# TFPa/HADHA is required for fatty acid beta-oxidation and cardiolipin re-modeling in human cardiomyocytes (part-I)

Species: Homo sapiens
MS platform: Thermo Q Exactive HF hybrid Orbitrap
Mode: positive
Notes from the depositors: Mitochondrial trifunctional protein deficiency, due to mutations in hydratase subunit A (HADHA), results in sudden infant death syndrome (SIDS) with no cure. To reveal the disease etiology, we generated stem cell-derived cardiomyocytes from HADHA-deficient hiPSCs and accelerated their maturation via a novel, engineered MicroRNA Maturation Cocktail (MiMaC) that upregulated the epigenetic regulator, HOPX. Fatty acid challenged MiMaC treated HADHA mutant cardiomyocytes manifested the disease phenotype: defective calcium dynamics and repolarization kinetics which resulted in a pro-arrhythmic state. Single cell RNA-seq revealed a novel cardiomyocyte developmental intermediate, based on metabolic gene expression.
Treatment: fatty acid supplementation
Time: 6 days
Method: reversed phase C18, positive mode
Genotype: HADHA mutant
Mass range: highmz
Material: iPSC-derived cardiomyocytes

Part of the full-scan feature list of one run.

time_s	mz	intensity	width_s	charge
371	1883.399	1.1e5	5	-
371	1878.901	1.1e5	4	-
371	1879.398	9.4e4	3	-
371	1608.194	9.3e4	4	1
371	1947.897	8.9e4	2	-
371	1951.914	8.5e4	3	-
371	1360.701	7.2e4	3	3
371	1874.897	6.8e4	3	1
371	1505.610	6.7e4	2	1
371	1328.879	6.7e4	2	-
371	1483.136	6.4e4	9	-
371	1954.407	6.1e4	2	-
371	1382.923	5.5e4	2	-
371	1513.617	4.2e4	4	-
371	1509.618	3.9e4	4	-
372	1533.610	2.0e5	6	-
372	1514.612	1.4e5	5	1
372	1320.117	1.3e5	3	1
372	1551.197	2.5e5	2	1
372	1598.174	1.2e5	6	1
372	1875.400	6.1e4	2	2
372	1503.615	5.9e4	4	-
372	1594.217	4.1e5	5	1
372	1518.617	3.4e5	5	1
372	1907.399	3.4e5	4	-
372	1462.121	2.8e5	4	1
372	1887.399	1.8e5	4	2
372	1879.902	1.6e5	4	2
372	1293.840	1.5e5	4	1
372	1315.862	7.9e4	3	-
372	1484.117	7.1e4	5	1
372	1329.881	6.2e4	4	-
372	1872.902	5.9e4	3	2
373	1586.210	4.1e5	4	1
373	1522.619	3.5e5	4	1
373	1539.121	3.4e5	10	-
373	1526.616	2.6e5	4	1
373	1883.909	2.2e5	3	2
373	1546.236	2.2e5	3	1
373	1886.904	1.9e5	5	1
373	1534.610	1.8e5	5	1
373	1470.127	1.6e5	4	1
373	1553.237	1.5e5	3	1
373	1511.625	1.4e5	4	2
373	1507.625	1.4e5	4	-
373	1492.354	1.0e5	3	-
373	1869.917	9.2e4	2	-
373	1589.135	9.0e4	3	-
373	1869.409	8.5e4	2	-
373	1491.137	6.8e4	3	-
373	1907.898	2.7e5	5	2
373	1500.358	1.2e5	3	-
374	1529.608	2.0e5	5	1
374	1520.623	1.3e5	5	1
374	1556.154	4.0e5	10	1
374	1585.268	3.1e5	3	-
374	1577.264	2.8e5	3	1
374	1929.899	2.0e5	5	1
374	1562.088	1.9e5	3	-
374	1537.606	1.6e5	5	1
374	1941.915	1.5e5	4	1
374	1386.870	1.5e5	4	-
374	1576.168	1.4e5	4	-
374	1599.237	1.3e5	2	1
374	1607.246	1.2e5	3	1
374	1541.604	9.9e4	6	1
374	1620.230	8.6e4	3	-
374	1951.910	8.3e4	5	-
374	1618.206	6.2e4	3	-
374	1361.048	4.8e4	1	-
374	1603.262	4.6e4	2	-
375	1553.160	2.3e5	3	-
375	1949.406	1.4e5	3	1
375	1942.433	1.2e5	3	-
375	1946.420	1.1e5	3	1
375	1550.618	9.5e4	3	1
375	1555.615	8.3e4	2	-
375	1954.888	7.3e4	3	1
375	1611.278	7.3e4	3	1
375	1563.623	7.2e4	3	-
375	1958.397	6.4e4	4	1
375	1569.080	5.5e4	3	-
376	1563.103	1.3e5	3	-
376	1543.143	1.0e5	1	-
376	1548.635	9.5e4	2	-
376	1552.638	8.6e4	2	1
376	1943.402	8.4e4	5	1
376	1944.919	7.4e4	1	1
376	1957.403	6.9e4	3	2
376	1960.899	6.8e4	3	1
376	1584.081	6.8e4	3	1
376	1953.910	6.8e4	4	-
376	1961.425	6.3e4	3	1
376	1567.627	6.3e4	2	1
376	1565.644	5.4e4	8	-
376	1579.609	4.2e4	3	-
376	1995.886	3.3e4	3	1
376	1570.108	3.0e5	3	1
376	1582.163	2.1e5	4	1
376	1566.075	1.7e5	5	-
376	1385.866	1.7e5	4	-
376	1578.117	1.7e5	3	1
376	1592.089	1.5e5	3	1
376	1621.232	1.0e5	3	-
376	1577.161	9.7e4	4	-
376	1291.865	9.6e4	4	1
376	1600.091	8.6e4	4	1
376	1587.103	8.3e4	3	-
376	1557.622	7.1e4	1	1
376	1965.413	6.6e4	2	1
376	1588.133	6.3e4	3	-
376	1570.617	5.8e4	2	1
376	1633.266	5.6e4	2	1
376	1973.416	5.6e4	3	1
376	1966.922	5.5e4	2	2
376	1978.429	5.1e4	2	-
376	1963.903	5.1e4	4	1
376	1981.929	5.1e4	3	-
376	1981.425	4.8e4	2	1
376	1968.905	4.8e4	4	2
376	1980.888	4.7e4	2	-
376	1977.910	4.6e4	2	1
376	1610.098	4.6e4	3	1
376	1580.645	4.6e4	3	-
376	1974.916	4.5e4	2	1
376	1986.896	4.5e4	2	1
376	1983.922	4.4e4	3	1
376	1989.433	4.4e4	2	-
376	1642.207	4.3e4	2	1
376	1979.405	4.3e4	2	-
376	1207.993	4.0e4	2	1
376	1581.613	4.0e4	2	-
376	1990.898	3.7e4	3	1
376	1624.188	3.6e4	4	-
376	1991.412	3.4e4	2	2
376	1634.111	3.3e4	3	-
376	1208.067	3.3e4	3	-
376	1596.128	1.0e5	10	-
376	1599.147	5.6e4	4	-
376	1614.160	3.5e4	2	1
376	1994.417	3.5e4	1	-
377	1612.146	3.9e4	8	-
377	1387.107	3.7e4	2	1
378	1414.130	4.0e4	3	-
379	1303.796	4.4e4	4	1
379	1247.838	9.1e4	5	1
379	1576.184	5.8e4	1	-
379	1413.126	4.2e4	4	-
379	1260.035	4.0e4	3	1
379	1309.813	2.8e5	3	1
379	1367.771	3.7e4	3	1
380	1268.861	8.4e4	5	-
380	1389.128	7.6e4	3	1
381	1588.150	6.4e4	5	-
381	1590.641	3.9e4	3	-
381	1642.103	3.8e4	5	1
381	1550.186	2.8e5	3	1
381	1572.161	1.7e5	2	1
381	1496.240	7.4e4	2	1
381	1618.105	6.7e4	11	1
381	1590.158	6.5e4	3	-
381	1520.226	5.3e4	3	1
381	1996.923	4.6e4	3	-
381	1600.668	3.5e4	2	-
381	1677.082	3.4e4	6	1
381	1665.204	1.1e5	4	-
381	1626.117	1.1e5	4	1
381	1597.132	9.1e4	6	-
381	1972.923	5.6e4	4	-
381	1543.185	5.4e4	2	-
381	1993.424	4.5e4	4	-
381	1594.660	3.5e4	4	-
381	1988.440	5.5e4	2	-
381	1583.670	4.5e4	2	-
381	1684.086	4.2e4	4	1
381	1560.646	3.6e4	4	1
382	1562.632	5.0e4	4	1
382	1995.437	3.9e4	2	2
382	1611.164	3.4e4	3	2
382	1582.155	3.6e5	4	1
382	1604.134	2.0e5	4	1
382	1598.152	1.3e5	5	1
382	1538.175	1.3e5	4	-
382	1588.259	1.1e5	2	1
382	1546.149	1.0e5	4	1
382	1575.633	7.0e4	4	1
382	1972.420	6.1e4	4	1
382	1967.440	5.8e4	2	-
382	1587.637	5.7e4	4	1
382	1987.927	5.4e4	4	1
382	1523.133	5.4e4	5	-
382	1998.927	5.0e4	3	-
382	1990.434	4.8e4	1	-
382	1612.244	4.2e4	2	1
382	1610.657	4.2e4	4	1
382	1605.612	3.6e4	1	-
382	1528.208	3.4e5	3	1
382	1642.215	3.0e5	3	1
382	1524.174	2.1e5	3	1
382	1548.145	2.1e5	4	1
